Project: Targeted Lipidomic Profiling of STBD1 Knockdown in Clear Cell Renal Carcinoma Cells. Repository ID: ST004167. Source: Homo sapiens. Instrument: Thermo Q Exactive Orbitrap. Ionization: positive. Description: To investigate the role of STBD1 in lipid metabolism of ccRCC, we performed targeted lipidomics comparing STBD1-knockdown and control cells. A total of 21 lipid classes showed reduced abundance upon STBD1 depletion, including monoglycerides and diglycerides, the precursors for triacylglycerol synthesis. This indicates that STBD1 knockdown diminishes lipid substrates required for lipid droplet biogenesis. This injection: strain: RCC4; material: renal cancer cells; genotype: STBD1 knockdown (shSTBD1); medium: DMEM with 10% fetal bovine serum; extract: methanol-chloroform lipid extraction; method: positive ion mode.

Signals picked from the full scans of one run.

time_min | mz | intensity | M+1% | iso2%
12.53 | 852.6903 | 5.0e5 | 49 | 17
12.53 | 780.6722 | 4.3e5 | 58 | 14
12.53 | 830.7094 | 2.7e5 | 46 | -
12.53 | 1022.7495 | 2.6e5 | 61 | 20
12.53 | 1000.7670 | 2.4e5 | 55 | 19
12.53 | 802.5714 | 1.2e5 | 43 | -
12.53 | 618.6182 | 1.1e5 | - | -
12.53 | 668.6559 | 1.1e5 | - | -
12.53 | 732.5911 | 6.9e4 | 43 | -
12.53 | 982.7569 | 5.1e4 | - | -
12.56 | 679.5863 | 9.0e5 | 46 | 11
12.56 | 780.5890 | 2.0e5 | 45 | -
12.56 | 639.5929 | 9.4e4 | - | -
12.56 | 868.6576 | 4.0e4 | - | -
12.56 | 870.5589 | 3.8e4 | - | -
12.58 | 758.6068 | 7.0e5 | 46 | -
12.58 | 721.5727 | 2.7e5 | 61 | -
12.58 | 682.6126 | 1.7e5 | 39 | -
12.58 | 824.6498 | 1.2e5 | 46 | -
12.58 | 716.6196 | 1.0e5 | - | -
12.58 | 944.7121 | 6.5e4 | 62 | -
12.58 | 737.5485 | 4.7e4 | - | -
12.58 | 660.6301 | 4.0e4 | - | -
12.58 | 642.6202 | 3.2e4 | - | -
12.61 | 632.6350 | 9.0e5 | 42 | 10
12.61 | 802.6688 | 5.6e5 | 53 | 15
12.61 | 656.5962 | 4.2e5 | 46 | -
12.61 | 1064.7215 | 4.0e5 | 58 | 21
12.61 | 650.6455 | 3.7e5 | 43 | -
12.61 | 776.6536 | 3.2e5 | 48 | 18
12.61 | 1012.7073 | 2.4e5 | 56 | -
12.61 | 1054.6923 | 2.4e5 | 67 | 46
12.61 | 508.5461 | 1.8e5 | - | -
12.61 | 1081.7108 | 8.9e4 | - | -
12.61 | 1058.7025 | 8.9e4 | - | -
12.61 | 798.6368 | 8.2e4 | 52 | -
12.61 | 407.3330 | 7.9e4 | - | -
12.61 | 813.6853 | 7.2e4 | 53 | -
12.61 | 1132.7085 | 7.0e4 | - | -
12.61 | 918.6955 | 6.7e4 | - | -
